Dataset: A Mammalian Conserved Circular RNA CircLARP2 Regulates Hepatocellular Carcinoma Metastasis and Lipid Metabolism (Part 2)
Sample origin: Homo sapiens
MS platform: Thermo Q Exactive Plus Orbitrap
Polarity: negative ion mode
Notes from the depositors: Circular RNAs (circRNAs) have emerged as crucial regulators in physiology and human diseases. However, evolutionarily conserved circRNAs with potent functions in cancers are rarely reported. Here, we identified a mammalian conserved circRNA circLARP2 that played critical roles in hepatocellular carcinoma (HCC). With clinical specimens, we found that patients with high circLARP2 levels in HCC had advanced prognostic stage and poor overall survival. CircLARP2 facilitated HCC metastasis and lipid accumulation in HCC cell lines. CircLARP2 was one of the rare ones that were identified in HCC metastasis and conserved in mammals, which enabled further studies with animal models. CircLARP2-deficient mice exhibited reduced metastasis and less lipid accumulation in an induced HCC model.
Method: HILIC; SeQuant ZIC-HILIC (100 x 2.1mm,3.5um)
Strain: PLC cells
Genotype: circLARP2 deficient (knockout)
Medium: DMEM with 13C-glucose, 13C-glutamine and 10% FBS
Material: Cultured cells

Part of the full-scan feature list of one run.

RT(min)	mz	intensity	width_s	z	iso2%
0.59	286.053	1.4e6	1	-	-
0.60	228.064	6.4e6	1	1	-
0.60	173.044	5.7e6	2	-	-
0.60	306.919	4.0e6	3	-	-
0.60	238.931	3.2e6	3	-	-
0.60	225.061	2.2e6	1	-	-
0.60	219.050	1.7e6	1	-	-
0.60	179.056	1.4e6	1	-	-
0.60	171.038	1.3e6	2	-	-
0.60	240.929	1.2e6	1	-	-
0.60	308.916	1.2e6	3	-	-
0.60	172.041	1.2e6	1	-	-
0.60	170.944	1.1e6	1	-	-
0.60	298.990	1.1e6	1	-	-
0.60	132.868	8.1e6	2	-	-
0.60	102.957	3.9e6	1	-	-
0.60	118.051	3.6e6	1	-	-
0.60	208.037	3.3e6	2	-	-
0.60	104.954	1.5e6	1	-	-
0.60	176.009	1.3e6	1	-	-
0.60	210.034	1.1e6	1	-	-
0.61	150.078	1.4e7	2	-	-
0.61	209.021	9.2e6	2	-	-
0.61	231.003	8.2e6	1	-	-
0.61	268.801	6.7e6	1	-	-
0.61	134.865	5.4e6	2	-	-
0.61	270.798	4.1e6	1	-	-
0.61	266.804	3.8e6	1	-	-
0.61	288.962	2.9e6	1	-	-
0.61	233.000	2.7e6	1	-	-
0.61	290.959	2.0e6	1	-	-
0.61	210.842	1.9e6	1	-	-
0.61	207.014	1.9e6	2	-	-
0.61	228.996	1.9e6	1	-	-
0.61	136.863	1.8e6	2	-	-
0.61	152.883	1.7e6	1	-	-
0.61	132.068	1.6e6	3	-	-
0.61	208.018	1.5e6	2	-	-
0.61	208.845	1.3e6	1	-	-
0.61	230.000	1.3e6	1	-	-
0.61	326.759	1.3e6	1	-	-
0.61	272.795	1.2e6	1	-	-
0.61	348.917	1.1e6	1	-	-
0.61	245.090	1.1e6	2	-	-
0.61	393.908	1.1e6	1	-	-
0.61	181.966	9.9e5	2	-	-
0.61	217.058	9.6e5	2	-	-
0.61	151.062	5.8e7	2	-	-
0.61	168.043	2.2e7	3	1	1
0.61	149.056	1.2e7	2	-	-
0.61	150.059	8.8e6	1	-	-
0.61	133.052	8.7e6	2	1	9
0.61	218.035	6.2e6	2	1	33
0.61	106.069	5.6e6	2	-	-
0.61	215.033	5.2e6	2	1	33
0.61	124.007	4.7e6	2	-	-
0.61	148.052	4.3e6	3	-	-
0.61	211.018	3.1e6	2	-	-
0.61	136.043	2.8e6	2	-	-
0.61	146.046	2.5e6	3	-	-
0.61	131.045	2.1e6	2	-	-
0.61	273.038	1.6e6	5	-	-
0.61	132.049	1.5e6	3	-	-
0.61	105.066	1.4e6	3	-	-
0.61	147.049	1.3e6	2	-	-
0.61	214.048	1.2e6	3	-	-
0.62	430.097	2.0e6	3	1	25
0.62	160.061	1.7e6	2	-	-
0.62	264.086	1.2e6	2	-	-
0.62	336.069	1.5e6	5	-	-
0.63	351.072	5.7e6	4	-	-
0.63	346.056	2.1e6	4	1	-
0.63	350.069	1.0e6	4	-	-
0.63	352.076	3.7e6	4	-	-
0.63	353.079	2.0e6	4	-	-
0.64	329.049	1.4e6	6	-	-
0.64	197.808	1.1e8	6	-	-
0.64	195.811	9.1e7	6	-	-
0.64	199.805	5.3e7	6	1	22
0.64	167.021	1.2e7	2	1	-
0.64	193.815	5.5e6	6	-	-
0.64	196.811	1.9e6	5	-	-
0.64	328.045	1.5e6	5	-	-
0.65	272.090	1.1e7	2	-	-
0.65	273.094	6.7e6	2	-	-
0.65	331.055	5.0e6	5	1	23
0.65	287.066	4.7e6	2	1	37
0.65	274.097	3.3e6	2	-	-
0.65	267.073	3.0e6	2	-	-
0.65	194.096	1.8e6	2	-	-
0.65	286.062	1.8e6	2	-	-
0.65	270.083	1.5e6	2	-	-
0.65	271.087	1.4e6	2	-	-
0.65	275.100	1.4e6	2	1	-
0.65	285.059	1.3e6	2	-	-
0.65	251.089	1.2e6	2	-	-
0.65	269.080	1.2e6	2	-	-
0.65	284.055	1.1e6	1	-	-
0.65	192.089	9.7e5	2	1	-
0.65	135.031	6.5e6	2	-	-
0.65	158.847	5.2e6	5	-	-
0.65	136.034	3.1e6	2	-	-
0.65	151.026	1.5e6	2	-	-
0.65	308.067	1.4e6	2	-	-
0.65	268.077	1.1e6	2	-	-
0.65	114.030	1.0e6	4	-	-
0.65	160.842	8.0e7	5	-	-
0.65	162.839	7.4e7	5	1	32
0.65	198.808	2.8e6	6	-	-
0.65	166.833	2.6e6	5	-	-
0.65	137.027	2.4e6	3	-	-
0.65	330.052	2.2e6	6	-	-
0.65	161.842	2.1e6	5	-	-
0.65	178.054	1.7e6	3	-	-
0.66	621.179	9.6e5	7	-	-
0.67	180.061	1.8e6	3	-	-
0.68	207.837	4.2e6	7	-	-
0.68	209.834	1.3e6	8	-	-
0.69	161.850	1.3e6	7	-	-
0.69	136.034	1.1e6	2	-	-
0.69	205.839	4.1e6	8	-	-
0.69	163.847	1.2e6	8	-	-
0.73	215.868	1.1e6	17	-	-
0.74	272.090	4.5e6	2	-	-
0.74	273.094	2.8e6	2	-	-
0.74	274.097	1.4e6	2	-	-
0.74	267.073	1.4e6	2	1	-
0.75	133.052	3.7e6	2	-	-
0.75	125.873	3.5e6	8	-	-
0.75	127.870	2.2e6	8	-	-
0.77	136.910	1.1e6	68	-	-
0.77	255.822	1.1e6	10	-	-
0.77	257.819	9.8e5	10	-	-
0.78	121.033	2.4e6	2	-	-
0.81	112.985	1.2e6	4	1	-
0.84	126.881	1.4e6	71	-	-
0.84	128.878	9.5e5	73	1	-
0.90	180.899	9.9e5	74	-	-
1.03	102.949	1.2e6	70	-	-
1.04	218.103	5.0e6	2	1	1
1.09	190.928	2.8e6	70	-	-
1.13	146.938	4.3e6	70	-	-
1.27	207.931	1.0e6	90	-	-
1.27	178.978	9.7e5	90	-	-
1.30	235.926	1.4e6	99	-	-
1.36	145.051	1.1e6	3	1	-
1.36	148.061	1.6e6	208	-	-
2.30	186.113	3.0e6	2	1	-
2.36	191.094	1.1e6	2	1	-
2.36	206.046	9.8e5	2	1	-
2.38	173.082	1.2e6	2	1	-
2.45	261.134	1.7e6	2	1	-
2.46	181.054	9.6e5	16	-	-
2.49	171.066	2.6e6	2	1	-
2.49	127.076	1.2e6	2	1	-
2.55	187.097	5.9e6	2	1	1
2.55	209.079	1.2e6	2	1	-
2.56	138.020	1.7e6	2	1	-
2.68	365.118	3.2e6	2	1	4
2.71	192.049	1.4e6	2	1	5
2.90	231.931	1.1e6	111	-	-
2.92	449.276	1.2e6	3	1	-
2.95	242.176	5.0e6	2	1	-
3.08	329.233	1.7e6	4	1	-
3.10	249.113	2.4e6	2	1	-
3.17	193.087	1.4e6	2	1	-
3.17	737.191	1.7e6	2	1	63
3.20	177.092	1.2e6	2	1	-
3.21	374.245	2.9e6	2	1	2
3.21	420.250	2.6e6	2	1	3
3.25	134.895	2.5e6	22	-	-
3.27	227.048	5.1e6	2	1	31
3.34	117.928	2.5e6	129	-	-
3.35	102.932	1.3e6	130	-	-
3.35	146.923	1.2e6	163	-	-
3.36	116.928	2.1e7	138	-	-
3.37	114.934	1.1e6	66	-	-
3.44	239.129	3.0e6	2	1	-
3.44	195.139	1.8e6	2	1	-
3.44	200.859	2.1e6	78	-	-
3.45	293.176	6.9e6	2	1	2
3.45	236.105	1.5e6	2	1	-
3.45	361.163	9.8e5	2	1	-
3.52	293.176	1.1e6	2	1	-
3.56	395.244	8.8e6	2	1	3
3.62	194.082	1.7e7	2	1	-
3.63	827.003	1.4e6	2	1	24
3.72	394.296	4.8e6	2	1	3
3.77	257.095	9.9e5	2	1	36
3.80	266.103	4.5e6	2	1	1
3.89	311.223	1.3e6	3	1	-
3.90	269.131	4.3e6	9	-	-
3.98	233.154	3.3e7	2	1	1
4.11	277.144	5.0e6	2	1	2
4.11	134.894	1.1e6	15	-	-
4.24	422.328	2.1e6	2	1	3
4.31	221.155	1.9e6	2	1	-
4.31	315.254	1.5e6	2	1	-
4.46	250.145	3.0e6	2	1	-
4.46	298.145	1.8e6	2	1	-
